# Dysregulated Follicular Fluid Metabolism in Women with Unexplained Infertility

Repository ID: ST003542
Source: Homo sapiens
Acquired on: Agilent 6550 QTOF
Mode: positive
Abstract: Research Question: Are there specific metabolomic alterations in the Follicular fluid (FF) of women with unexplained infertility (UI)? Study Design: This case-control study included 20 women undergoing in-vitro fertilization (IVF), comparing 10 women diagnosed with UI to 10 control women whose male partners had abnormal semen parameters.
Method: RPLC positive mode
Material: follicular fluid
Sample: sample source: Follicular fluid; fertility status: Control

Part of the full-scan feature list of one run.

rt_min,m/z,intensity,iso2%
21.15,161.010,6.8e2,-
21.15,101.058,4.2e2,-
21.15,150.088,3.9e2,-
21.15,246.073,3.8e2,-
21.21,146.068,7.3e2,-
21.21,171.980,5.9e2,-
21.21,138.961,5.8e2,-
21.21,231.083,5.1e2,-
21.21,255.228,3.5e2,-
21.25,188.065,8.1e2,-
21.25,165.057,5.8e2,-
21.25,128.142,4.7e2,-
21.25,174.072,4.6e2,-
21.27,159.042,1.1e3,-
21.27,227.074,7.5e2,-
21.27,127.977,6.2e2,-
21.27,147.980,5.0e2,-
21.27,482.631,3.1e2,-
21.28,215.087,7.6e2,-
21.28,189.067,4.3e2,-
21.28,360.864,4.2e2,-
21.28,542.586,3.6e2,-
21.28,923.003,3.1e2,-
21.30,200.090,8.3e2,-
21.30,128.067,7.4e2,-
21.30,343.963,6.0e2,-
21.30,131.084,4.8e2,-
21.30,239.012,4.8e2,-
21.30,258.926,3.2e2,-
21.30,314.774,3.1e2,-
21.32,258.038,7.1e2,-
21.32,164.051,6.7e2,-
21.32,197.077,5.9e2,-
21.32,120.030,4.3e2,-
21.32,179.988,4.1e2,-
21.32,160.002,4.0e2,-
21.32,194.856,3.8e2,-
21.33,128.071,8.4e2,-
21.33,215.055,6.8e2,-
21.33,237.061,6.4e2,-
21.33,161.069,6.3e2,-
21.33,169.048,5.6e2,-
21.33,596.526,3.6e2,-
21.33,258.814,3.3e2,-
21.33,277.972,3.3e2,-
21.35,120.090,1.1e3,-
21.35,232.037,6.3e2,-
21.35,124.083,3.5e2,-
21.39,146.061,8.8e2,-
21.39,201.071,8.7e2,-
21.39,231.049,5.0e2,-
21.43,173.050,1.4e3,-
21.43,199.090,7.3e2,-
21.45,171.058,7.9e2,-
21.45,165.051,6.9e2,-
21.45,165.062,6.0e2,-
21.45,301.963,4.4e2,-
21.45,259.080,4.0e2,-
21.45,391.279,3.8e2,-
21.45,281.088,3.7e2,-
21.49,191.081,7.5e2,-
21.49,236.067,5.4e2,-
21.49,235.091,5.4e2,-
21.49,225.109,5.3e2,-
21.49,207.135,4.8e2,-
21.49,312.770,4.5e2,-
21.49,190.047,3.8e2,-
21.49,241.952,3.7e2,-
21.49,124.078,3.5e2,-
21.50,195.134,7.9e2,-
21.50,253.010,7.0e2,-
21.50,131.982,5.5e2,-
21.50,284.930,5.1e2,-
21.50,144.063,3.7e2,-
21.50,196.860,3.6e2,-
21.50,135.968,3.5e2,-
21.50,219.095,3.1e2,-
21.52,199.974,4.5e2,-
21.52,129.065,4.3e2,-
21.52,148.000,3.8e2,-
21.52,191.102,3.8e2,-
21.54,258.040,8.7e2,-
21.54,111.009,5.6e2,-
21.54,258.925,4.2e2,-
21.55,155.068,7.4e2,-
21.55,229.066,6.0e2,-
21.55,213.013,5.5e2,-
21.55,131.048,4.3e2,-
21.55,150.982,4.3e2,-
21.55,510.833,4.2e2,-
21.55,249.978,3.7e2,-
21.55,482.630,3.7e2,-
21.55,362.696,3.3e2,-
21.59,193.084,4.5e2,-
21.59,204.885,3.2e2,-
21.64,120.050,8.2e2,-
21.64,246.073,5.0e2,-
21.64,286.930,4.6e2,-
21.64,145.100,4.3e2,-
21.64,160.095,4.1e2,-
21.64,277.973,4.0e2,-
21.64,106.064,4.0e2,-
21.65,179.021,1.9e3,-
21.65,120.047,1.0e3,-
21.65,101.017,8.2e2,-
21.65,133.099,6.2e2,-
21.65,253.014,6.1e2,-
21.65,159.067,5.2e2,-
21.65,219.112,5.1e2,-
21.67,128.067,7.9e2,-
21.67,174.110,5.6e2,-
21.67,310.306,4.8e2,-
21.67,165.017,4.6e2,-
21.67,133.062,4.6e2,-
21.67,322.044,4.0e2,-
21.69,165.060,6.4e2,-
21.69,178.104,4.9e2,-
21.69,147.946,3.9e2,-
21.69,147.979,3.8e2,-
21.69,328.954,3.8e2,-
21.69,219.096,3.8e2,-
21.69,429.366,3.5e2,-
21.69,171.979,3.3e2,-
21.69,263.233,3.2e2,-
21.69,301.964,3.0e2,-
21.70,181.066,1.3e3,-
21.70,112.967,9.6e2,-
21.70,157.050,8.8e2,-
21.72,148.094,4.7e2,-
21.72,236.067,4.2e2,-
21.74,197.027,1.0e3,-
21.74,114.062,6.7e2,-
21.74,253.010,5.3e2,-
21.74,101.080,4.9e2,-
21.74,167.140,4.2e2,-
21.74,253.213,3.6e2,-
21.75,108.043,1.6e3,-
21.75,166.084,4.1e2,-
21.75,205.044,4.1e2,-
21.75,241.952,3.8e2,-
21.75,216.025,3.8e2,-
21.79,200.088,7.3e2,-
21.79,215.084,7.0e2,-
21.79,131.981,6.7e2,-
21.79,105.033,3.0e2,-
21.84,161.011,6.8e2,-
21.84,138.961,5.1e2,-
21.84,102.054,4.6e2,-
21.84,231.081,4.4e2,-
21.84,281.089,3.9e2,-
21.84,255.103,3.8e2,-
21.85,119.057,8.9e2,-
21.85,120.088,8.4e2,-
21.85,267.079,6.2e2,-
21.85,211.084,5.1e2,-
21.85,234.074,4.5e2,-
21.85,275.006,4.1e2,-
21.85,175.112,3.8e2,-
21.85,148.001,3.8e2,-
21.87,198.093,7.4e2,-
21.87,171.055,6.3e2,-
21.87,147.980,5.0e2,-
21.89,137.035,9.2e2,-
21.89,199.087,8.6e2,-
21.89,132.900,6.3e2,-
21.89,258.964,5.1e2,-
21.89,129.066,4.1e2,-
21.92,191.938,7.5e2,-
21.92,203.046,7.1e2,-
21.92,253.014,5.5e2,-
21.92,209.113,5.1e2,-
21.92,195.004,4.8e2,-
21.92,275.978,4.7e2,-
21.92,101.992,4.6e2,-
21.92,190.047,4.3e2,-
21.92,150.981,3.8e2,-
21.92,225.144,3.5e2,-
21.92,145.999,3.2e2,-
21.94,146.068,8.5e2,-
21.94,262.926,5.4e2,-
21.94,154.987,5.1e2,-
21.96,357.056,5.9e2,-
21.96,190.123,5.4e2,-
21.96,164.048,5.4e2,-
21.96,170.070,4.5e2,-
21.96,213.070,4.3e2,-
21.96,191.103,4.2e2,-
21.96,317.237,3.7e2,-
21.96,183.911,3.1e2,-
22.01,109.026,6.0e2,-
22.01,135.967,4.9e2,-
22.01,114.965,4.5e2,-
22.01,286.931,4.3e2,-
22.01,194.838,4.1e2,-
22.01,165.124,3.9e2,-
22.05,189.030,1.1e3,-
22.05,143.957,4.7e2,-
22.05,334.945,4.1e2,-
22.07,316.934,7.5e2,-
22.07,131.084,5.2e2,-
22.07,236.064,5.2e2,-
22.07,178.104,4.1e2,-
22.07,138.023,3.7e2,-
22.07,334.906,3.3e2,-
22.07,255.155,3.3e2,-
22.08,144.998,8.0e2,-
22.08,259.039,7.0e2,-
22.08,128.067,6.4e2,-
22.08,131.980,5.5e2,-
22.08,300.828,4.3e2,-
22.08,249.107,3.1e2,-
22.08,292.944,3.0e2,-
22.10,195.134,6.8e2,-
22.10,267.075,5.9e2,-
22.10,229.063,5.3e2,-
22.10,163.109,5.0e2,-
22.10,207.135,4.2e2,-
22.10,182.064,3.3e2,-
22.12,250.982,6.3e2,-
22.12,215.014,5.9e2,-
22.12,231.083,5.1e2,-
22.12,171.980,4.7e2,-
22.15,172.012,1.3e3,-
22.15,158.071,7.1e2,-
22.15,197.075,6.1e2,-
22.15,478.613,3.6e2,-
22.15,196.859,3.4e2,-
22.19,165.051,6.6e2,-
22.19,281.091,4.2e2,-
22.19,219.112,3.7e2,-
22.19,236.145,3.6e2,-
22.19,391.279,3.5e2,-
22.23,118.064,9.0e2,-
22.23,155.068,6.5e2,-
22.23,253.010,5.7e2,-
22.23,150.054,5.6e2,-
22.23,138.023,3.8e2,-
22.23,128.949,3.7e2,-
22.27,173.010,9.9e2,-
22.27,221.074,5.5e2,-
22.27,164.044,4.7e2,-
22.27,279.228,4.0e2,-
22.27,131.048,3.7e2,-
22.27,167.140,3.6e2,-
22.27,242.869,3.5e2,-
22.27,212.068,3.4e2,-
22.29,101.081,6.0e2,-
22.29,275.006,4.9e2,-
22.29,208.130,3.1e2,-
22.31,114.053,5.4e2,-
22.31,175.115,3.7e2,-
22.31,176.077,3.7e2,-
22.32,128.071,1.1e3,-
22.32,108.049,9.4e2,-
22.32,117.069,5.5e2,-
22.32,175.112,5.3e2,-
22.32,137.130,4.9e2,-
22.32,227.073,4.2e2,-
22.32,194.010,4.0e2,-
22.32,106.063,3.7e2,-
22.32,122.023,3.5e2,-
22.32,352.955,3.3e2,-
22.32,129.097,3.0e2,-
22.36,128.057,9.4e2,-
22.36,195.133,6.0e2,-
22.36,129.066,5.4e2,-
22.36,153.052,5.4e2,-
22.36,164.067,3.5e2,-
22.41,148.094,6.5e2,-
22.41,204.885,6.0e2,-
22.41,259.079,5.2e2,-
22.41,181.120,4.9e2,-
22.41,145.100,4.1e2,-
22.41,127.977,3.7e2,-
22.41,101.058,3.6e2,-
22.44,188.063,5.8e2,-
22.44,254.084,5.4e2,-
22.44,165.125,3.8e2,-
22.44,429.367,3.2e2,-
22.48,188.067,6.3e2,-
22.48,165.015,4.9e2,-
22.48,322.043,4.2e2,-
22.48,484.628,4.0e2,-
22.48,115.979,3.9e2,-
22.48,160.971,3.5e2,-
22.50,239.013,5.7e2,-
22.50,163.111,3.3e2,-
22.51,136.038,7.6e2,-
22.51,236.068,4.4e2,-
22.51,284.930,4.4e2,-
22.51,149.998,4.2e2,-
22.51,126.061,3.8e2,-
22.51,140.986,3.4e2,-
22.55,120.100,6.1e2,-
22.55,199.046,5.2e2,-
22.55,285.053,5.0e2,-
22.55,170.045,4.0e2,-
22.55,255.104,3.7e2,-
22.55,119.986,3.0e2,-
22.59,216.966,6.6e2,-
22.59,320.894,3.6e2,-
22.59,235.130,3.5e2,-
22.59,194.838,3.1e2,-
22.63,114.059,6.4e2,-
22.63,364.718,6.2e2,-
22.63,227.076,5.7e2,-
22.63,144.054,4.3e2,-
22.63,198.052,4.1e2,-
22.63,213.068,3.7e2,-
22.67,100.955,4.5e2,-
22.67,105.043,3.5e2,-
22.69,206.098,5.2e2,-
22.69,233.112,3.7e2,-
22.70,154.986,4.3e2,-
22.70,119.893,3.6e2,-
22.70,145.998,3.2e2,-
22.70,482.632,3.0e2,-
22.74,183.064,3.7e2,-
22.79,149.941,6.0e2,-
22.79,153.064,6.0e2,-
22.79,140.960,4.4e2,-
22.79,133.062,4.2e2,-
22.79,103.053,3.3e2,-
22.82,420.654,3.9e2,-
22.86,160.094,4.1e2,-
22.86,163.110,3.7e2,-
